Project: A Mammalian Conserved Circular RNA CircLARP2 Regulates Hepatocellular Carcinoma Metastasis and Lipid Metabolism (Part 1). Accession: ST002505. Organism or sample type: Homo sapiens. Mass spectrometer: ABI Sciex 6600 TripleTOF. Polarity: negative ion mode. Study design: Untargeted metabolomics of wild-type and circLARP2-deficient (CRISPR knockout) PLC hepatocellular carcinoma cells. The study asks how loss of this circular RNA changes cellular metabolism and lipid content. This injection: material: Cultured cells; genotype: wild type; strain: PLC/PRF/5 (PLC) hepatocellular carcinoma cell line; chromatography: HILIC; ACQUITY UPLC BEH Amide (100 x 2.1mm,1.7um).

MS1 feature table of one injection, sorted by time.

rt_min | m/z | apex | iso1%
6.66 | 145.595 | 3.2e3 | -
6.66 | 378.147 | 1.6e3 | -
6.66 | 578.054 | 1.5e3 | -
6.66 | 403.007 | 1.0e3 | -
6.67 | 71.014 | 3.8e3 | -
6.67 | 387.043 | 3.5e3 | -
6.67 | 259.002 | 1.9e3 | -
6.67 | 431.005 | 1.7e3 | -
6.67 | 351.090 | 1.6e3 | -
6.67 | 442.230 | 1.2e3 | -
6.67 | 556.077 | 1.1e3 | -
6.68 | 168.027 | 7.8e3 | -
6.68 | 173.501 | 7.5e3 | -
6.68 | 112.041 | 6.8e3 | -
6.68 | 435.169 | 5.1e3 | 27
6.68 | 243.026 | 4.4e3 | -
6.68 | 70.029 | 3.0e3 | -
6.68 | 385.033 | 2.9e3 | -
6.68 | 393.055 | 2.9e3 | -
6.68 | 415.032 | 2.6e3 | -
6.68 | 85.030 | 2.3e3 | -
6.68 | 403.015 | 1.3e3 | -
6.68 | 96.992 | 1.2e3 | -
6.68 | 584.070 | 1.2e3 | -
6.69 | 213.052 | 4.7e3 | -
6.69 | 115.052 | 3.4e3 | -
6.69 | 288.119 | 3.2e3 | -
6.69 | 344.082 | 2.7e3 | -
6.71 | 116.035 | 9.2e3 | -
6.71 | 400.095 | 2.6e3 | -
6.71 | 303.056 | 2.1e3 | -
6.71 | 197.053 | 1.2e3 | -
6.72 | 157.123 | 2.1e3 | -
6.72 | 579.253 | 1.8e3 | -
6.72 | 718.125 | 1.7e3 | -
6.72 | 318.078 | 1.2e3 | -
6.73 | 241.012 | 4.2e3 | -
6.73 | 247.040 | 3.6e3 | -
6.74 | 784.155 | 7.0e3 | 38
6.74 | 263.078 | 5.1e3 | -
